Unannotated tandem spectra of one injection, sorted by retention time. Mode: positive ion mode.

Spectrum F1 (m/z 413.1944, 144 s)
83.9949=6.1  86.0125=11.8  86.0489=27.6  132.0273=100.0  133.0307=7.1  153.0321=3.9  169.0333=6.8  206.0591=3.7  243.1089=4.2  254.1325=4.3  255.1244=3.7  283.1167=3.6  292.9705=8.5  299.0723=3.6

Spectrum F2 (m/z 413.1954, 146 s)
70.0154=1.9  84.0322=1.7  86.0122=18.4  86.0488=28.9  87.0533=2.4  114.0147=2.3  128.0673=5.3  132.0277=100.0  132.0625=4.1  133.0307=5.5  133.0689=1.5  134.0328=1.7  136.0377=12.3  137.0406=2.1  138.0466=1.6  143.0825=1.9  144.0093=1.5  169.0306=7.1  173.0563=1.8  201.0973=3.2  209.0623=1.7  214.9962=2.4  215.9724=2.4  229.1260=2.0  242.9812=1.7  245.1312=2.7  254.1267=1.8  257.9700=1.6

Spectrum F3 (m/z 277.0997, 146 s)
83.9957=12.9  86.0500=4.2  98.9313=78.5  103.0108=8.4  110.0290=5.1  116.9450=66.1  120.0396=100.0  121.0436=5.4  132.9197=10.8  134.9572=25.7  148.9860=4.6  150.9363=7.6  152.9743=18.1  155.9367=5.8  156.0440=5.9  156.9427=4.8  158.9606=7.8  160.0669=4.8  175.0517=4.2  176.9774=13.1  184.0448=10.7  186.0636=8.3  191.0542=4.2  191.9414=5.7  194.9721=7.1  194.9901=7.5  231.0900=6.2  233.0946=4.3

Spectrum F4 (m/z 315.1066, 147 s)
83.9968=2.9  98.9306=10.0  104.9896=45.6  116.9469=3.7  130.0271=3.8  132.0195=2.3  132.0627=2.8  134.9614=3.2  139.9632=2.3  148.9140=2.7  149.0251=100.0  150.0285=12.7  156.0415=3.3  194.9701=4.4  217.0671=3.0  221.1673=2.4  232.0448=2.5  245.0551=2.6  292.9708=3.5

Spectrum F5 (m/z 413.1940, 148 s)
83.9959=2.0  86.0123=11.6  86.0486=21.7  87.0165=1.9  87.0537=2.0  114.0171=3.3  116.0280=1.2  132.0276=100.0  132.0668=3.0  133.0306=6.6  136.0368=3.1  141.0290=3.9  142.0320=1.2  143.0808=2.0  169.0285=6.6  202.0217=1.3  215.9746=1.5  228.0981=1.2  243.1214=1.6  245.1287=2.8  246.0151=1.2  254.1261=3.1  269.0031=2.8  289.0865=1.5  292.9709=1.4  294.9841=2.6  299.0752=2.0  317.0838=2.0

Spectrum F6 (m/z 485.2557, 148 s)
83.9959=13.2  86.0486=25.5  87.0523=1.5  110.0305=1.2  113.0287=1.5  116.0300=1.4  129.0266=3.8  132.0639=83.4  133.0670=4.4  136.0358=1.8  141.0288=6.0  155.0822=2.4  172.0262=1.3  181.0312=1.4  197.1010=100.0  198.1047=14.6  199.0554=1.3  201.0967=1.3  225.0981=9.5  226.1020=1.2  229.1339=1.6  243.1118=99.5  244.1146=18.1  245.0210=2.6  245.1130=1.5  299.0706=1.4  313.0570=1.2  369.1594=1.3

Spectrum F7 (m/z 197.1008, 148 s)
70.9059=8.2  72.8865=8.4  83.9966=4.5  90.9003=19.1  98.0134=4.6  98.9308=62.4  111.9436=11.1  116.9439=38.7  127.9681=5.0  130.9225=4.4  132.9204=84.7  134.9603=8.1  138.0318=4.7  142.9176=23.8  148.9388=10.3  150.9338=100.0  152.9712=13.1  154.0254=4.5  155.9412=18.8  158.9388=4.1  168.9468=25.5  170.9478=4.4  173.9545=8.8  174.9554=4.8  176.9506=6.6  194.9621=4.2

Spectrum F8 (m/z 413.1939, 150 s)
83.9957=3.3  86.0125=14.1  86.0479=26.9  110.0249=3.9  120.0413=2.9  132.0273=100.0  132.0683=4.3  133.0267=4.7  136.0376=5.7  138.0155=3.3  141.0320=6.9  143.0797=4.1  150.0230=3.1  159.0401=3.6  169.0312=4.9  173.0279=2.7  183.1199=2.8  185.0225=3.1  197.1001=4.2  215.1113=2.9  233.0283=3.1  243.1128=2.7  386.9012=3.0

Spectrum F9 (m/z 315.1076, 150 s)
86.0130=3.7  98.9310=5.8  104.9900=33.9  110.0278=5.2  116.9434=4.5  123.0767=3.1  132.9167=2.7  134.9591=5.9  138.0202=3.1  149.0246=100.0  150.0285=12.1  159.0596=3.2  159.0802=4.6  180.0073=2.7  188.0287=2.7  194.9714=5.7  212.9849=3.7

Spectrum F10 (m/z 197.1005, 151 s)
70.0136=9.1  70.9051=14.5  71.9002=4.3  72.8864=15.1  83.9968=4.7  86.0115=3.9  88.9216=6.4  90.9022=4.6  98.9312=58.7  108.9143=7.1  111.9422=9.0  116.9443=18.2  132.9200=60.4  134.9587=31.3  142.9161=17.1  148.9384=8.5  150.9341=100.0  151.9352=5.6  152.9729=6.9  154.0377=6.1  155.9399=6.6  168.9514=8.7  173.9529=6.9  174.9522=3.7  197.1044=3.5

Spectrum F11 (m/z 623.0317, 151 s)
287.9310=4.0  289.9244=4.6  331.9381=7.6  351.9472=6.2  393.9594=15.6  413.9680=11.4  415.9630=11.9  455.9805=14.6  457.9762=5.4  475.9875=18.9  477.9840=33.3  540.0026=83.6  541.0063=11.3  558.0143=27.9  559.0177=4.3  623.0325=100.0

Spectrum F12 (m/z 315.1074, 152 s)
86.0126=4.4  98.9317=5.0  104.9902=27.7  105.9931=2.9  116.9434=3.6  132.0252=5.8  132.0638=3.3  134.9582=3.5  137.0109=2.2  149.0252=100.0  150.0283=11.9  152.9696=2.6  155.0462=3.0  157.9737=2.2  158.0860=2.9  169.0683=2.7  178.0422=15.6  179.0478=2.2  185.0624=2.5  194.9696=2.7  196.0814=3.1  215.0258=2.5  225.0198=2.2  248.0727=3.8  266.0754=2.2

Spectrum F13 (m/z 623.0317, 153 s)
289.9272=4.1  331.9380=7.6  351.9446=6.2  353.9417=3.8  393.9597=19.2  413.9677=9.9  415.9634=11.9  455.9810=14.4  457.9742=5.0  475.9886=16.5  477.9835=33.0  478.9811=4.6  540.0031=78.4  541.0059=8.9  558.0145=29.6  559.0195=4.2  623.0326=100.0

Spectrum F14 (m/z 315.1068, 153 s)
86.0459=5.2  98.9325=13.2  104.9904=38.8  105.9973=13.9  108.0130=9.2  110.0256=3.7  116.9451=7.6  120.0036=14.7  124.0124=3.1  130.0243=3.4  134.9603=6.5  136.0135=5.8  149.0251=100.0  150.0285=11.9  156.0428=3.5  176.0261=42.0  177.0333=9.5  178.0425=52.1  179.0289=6.7  194.9736=3.6  197.1046=3.5  214.0109=2.9  242.0878=2.9  250.0774=2.9  292.9681=7.6  295.0752=23.2  296.0787=7.1  313.0912=7.7

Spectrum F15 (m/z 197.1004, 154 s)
70.9055=6.3  71.8981=3.8  72.8869=13.3  88.9206=8.0  90.9005=14.7  98.0146=5.4  98.9307=73.6  105.0267=4.0  110.0333=3.7  116.9454=35.9  124.0730=6.0  130.9248=3.9  132.9199=73.3  134.9587=19.7  142.9159=10.4  146.9419=3.9  148.9364=4.9  150.9337=100.0  152.9717=7.1  154.0379=3.7  155.9385=8.2  157.9755=4.4  168.9476=13.5  173.9519=9.0  174.9495=5.3  176.9561=4.3  197.1005=4.1

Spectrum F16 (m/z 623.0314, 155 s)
289.9252=5.0  331.9389=8.5  351.9461=4.4  393.9615=16.1  395.9540=3.9  413.9669=9.4  415.9643=11.1  455.9801=15.0  457.9763=3.8  475.9863=16.1  477.9842=30.2  540.0031=80.2  541.0068=9.4  558.0150=28.3  623.0325=100.0

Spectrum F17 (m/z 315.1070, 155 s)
97.9472=2.6  98.0515=3.1  98.9302=5.2  104.9899=44.8  105.9980=2.9  108.0130=4.2  110.0305=2.9  116.9460=5.0  120.0034=4.4  132.0248=2.6  134.9599=8.6  149.0251=100.0  150.0299=9.6  152.9750=4.0  158.0814=3.7  176.0274=13.4  176.9576=2.6  177.0350=3.9  178.0410=11.8  192.0779=2.6  194.9741=8.9  212.9846=6.3  215.0754=3.8  242.0941=5.2  256.9492=2.7  292.9704=8.2  295.0806=6.1

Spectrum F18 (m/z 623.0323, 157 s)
289.9257=6.1  331.9377=7.8  351.9476=7.8  393.9607=18.4  413.9690=12.3  415.9644=11.5  455.9802=15.2  457.9776=5.1  475.9877=16.9  477.9822=32.9  540.0034=80.3  541.0072=8.1  558.0143=31.3  623.0319=100.0

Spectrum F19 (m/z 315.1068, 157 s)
90.0097=2.9  98.9291=11.0  104.9903=32.3  105.9943=3.3  110.0288=2.5  113.0568=2.3  116.9441=7.3  120.0017=2.4  124.0316=3.1  129.0601=2.4  134.9585=5.5  135.0652=2.3  149.0250=100.0  150.0293=10.6  151.9864=2.6  156.0469=3.3  158.0852=2.6  176.0247=11.0  177.0331=2.7  178.0394=5.7  189.0027=3.1  205.0281=2.6  212.9824=3.9  235.0361=2.7  255.0863=2.4  292.9731=4.9  295.0755=3.9

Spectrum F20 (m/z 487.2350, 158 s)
86.0487=14.5  120.0415=10.9  132.0642=5.7  149.0245=5.8  153.0687=7.8  189.0608=7.3  197.1009=5.4  207.0506=7.1  211.1132=7.3  212.0383=7.2  225.0912=7.4  227.0775=5.4  233.9988=5.8  237.0733=5.8  245.0906=100.0  246.0965=13.0  260.0665=5.7  292.1136=5.6  293.0865=5.4  306.0599=5.7

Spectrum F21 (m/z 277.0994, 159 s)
83.9965=14.8  93.0258=1.1  98.9305=9.1  103.0102=4.1  107.0067=1.9  116.9449=4.2  120.0405=100.0  121.0437=10.9  131.0112=2.9  132.9189=1.3  134.9596=2.2  149.0254=3.1  150.9324=1.3  152.9737=1.0  166.0544=10.4  167.0564=1.2  186.0615=4.1  231.0887=2.6

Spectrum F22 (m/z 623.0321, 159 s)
331.9379=6.8  351.9473=5.6  393.9591=14.0  413.9666=8.8  415.9622=9.2  455.9807=13.1  457.9732=4.7  475.9881=16.7  477.9825=29.4  540.0030=77.4  541.0048=8.7  558.0136=27.2  623.0319=100.0

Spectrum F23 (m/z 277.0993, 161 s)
81.0199=1.7  83.9956=16.8  98.9317=23.1  103.0116=6.1  116.9460=20.4  120.0402=100.0  121.0438=2.7  130.0269=2.1  132.9220=5.4  134.9604=7.8  149.0277=1.7  150.9351=2.4  152.9719=8.6  166.0559=8.5  167.0604=1.8  176.9589=4.0  186.0602=2.6  191.0537=2.1  194.9878=1.7  212.9863=2.2  231.0914=3.1  233.1087=2.1

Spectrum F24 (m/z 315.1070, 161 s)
70.0169=6.7  83.0385=4.3  86.0456=2.9  87.9925=3.6  98.9306=16.4  104.9901=51.0  110.0283=6.8  116.9425=9.9  128.0294=3.3  132.9199=3.8  149.0253=100.0  150.0291=13.2  158.0839=6.6  176.9589=4.1  178.0470=4.0  185.0477=3.2  194.9721=3.7  212.9851=3.9  220.0292=3.0  231.0969=4.0  250.9494=3.5  274.9566=4.6  292.9682=12.0

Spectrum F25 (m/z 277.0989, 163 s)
83.9966=20.1  84.0326=6.8  91.0077=4.3  98.9304=42.9  99.9330=3.6  111.0365=3.4  116.9446=33.7  119.0090=3.6  120.0404=100.0  121.0434=15.4  131.0098=3.4  132.9224=5.3  134.9604=19.0  148.9892=10.7  149.0238=4.7  150.9338=12.9  152.9747=6.8  156.0349=3.5  158.0643=4.5  166.0538=10.7  168.9525=4.4  176.9581=8.7  191.0551=3.5  194.9682=10.1  232.0936=3.5

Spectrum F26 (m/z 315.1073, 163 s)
78.9707=3.3  98.9307=8.7  104.9902=42.6  112.0692=6.9  115.0452=3.1  116.9458=14.6  124.0373=4.1  134.9577=7.5  149.0239=100.0  150.0286=9.1  152.9733=6.9  153.0314=3.2  156.0413=3.4  158.0853=3.2  159.0861=3.4  176.9588=6.2  178.0428=3.7  194.9714=12.6  235.0780=3.6  252.9442=4.5  292.9664=9.4  296.1195=3.4

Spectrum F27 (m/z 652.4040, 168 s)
70.0130=2.7  147.0402=11.0  169.1025=18.3  170.1059=1.3  185.1356=7.2  186.1401=1.3  197.1003=10.7  198.1043=2.7  213.1346=14.9  214.1356=2.1  227.0775=2.0  244.1072=100.0  245.1103=16.5  246.1093=1.5  310.1975=17.1  311.1997=2.4  337.0915=8.6  338.0963=1.7  343.1826=1.6  381.2774=2.4  382.2841=1.1  409.2737=6.1  440.2426=13.9  441.2484=2.9  553.3289=1.3  652.4052=2.6

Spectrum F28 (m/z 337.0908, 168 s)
70.0135=32.4  83.9967=6.4  84.0323=31.8  92.9976=5.6  98.9287=11.7  110.0286=100.0  116.0288=8.7  116.9424=9.2  120.0405=11.4  128.0310=6.4  129.0655=9.7  130.0509=13.6  139.0862=13.8  144.0659=9.6  147.0761=25.2  155.0591=6.0  168.9306=5.6  194.0183=6.0  226.1286=9.2  235.1066=5.4  244.1444=23.2  248.1282=7.9  249.1092=7.0  263.1219=5.5  276.1282=7.1  277.0735=6.0  292.9714=17.7  337.0912=24.0

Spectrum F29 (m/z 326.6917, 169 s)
70.0138=19.7  72.0292=10.5  86.0486=17.6  98.9309=9.5  102.0108=4.5  110.0278=5.7  126.0167=4.2  130.0126=29.0  147.0405=73.7  169.1024=32.1  170.1074=7.3  175.9870=19.5  183.1212=7.5  185.1365=51.2  186.1384=6.0  197.0987=11.0  198.0992=4.7  203.9842=27.3  204.9859=6.1  205.9808=4.1  213.1334=25.8  221.9966=12.3  227.0809=18.2  244.1064=100.0  245.1123=25.7  263.0582=4.8  282.1959=5.7  310.1964=12.4

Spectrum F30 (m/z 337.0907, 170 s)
70.0128=18.6  83.0123=7.6  84.0338=9.6  92.9992=9.1  98.9311=12.3  110.0292=100.0  111.0324=8.2  116.0290=13.5  116.9451=6.5  120.0388=8.8  129.0645=27.1  130.0489=11.6  136.9666=6.6  139.0878=7.2  147.0771=12.8  153.1046=7.7  161.0739=7.0  197.0987=10.6  205.9998=9.5  217.1077=10.5  226.1060=7.2  226.1270=7.8  231.1001=8.9  244.1421=28.3  266.1431=10.3  274.9540=10.0  292.9656=12.1  337.0924=12.3

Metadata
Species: Photobacterium galatheae
Acquired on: impact HD
Study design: Four DSMZ bacterial strains were cultured in four DSMZ media at two temperatures and extracted with methanol or water by C18 SPE. The exometabolome was profiled by LC-MS/MS to validate the predicted ngercheumicin nonribosomal peptide cluster of Photobacterium galatheae.
Preparation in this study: Culture extracts by C18 SPE, resuspended in 80% methanol with amitriptyline standard; UltiMate 3000 UPLC, Kinetex C18 column (50x2.1 mm), Maxis Q-TOF, ESI positive, 5-100% acetonitrile gradient.
Setting: growth temperature 30 C
Strain: DSM 100496
Extract: water
Medium: DSMZ medium 830
Dataset: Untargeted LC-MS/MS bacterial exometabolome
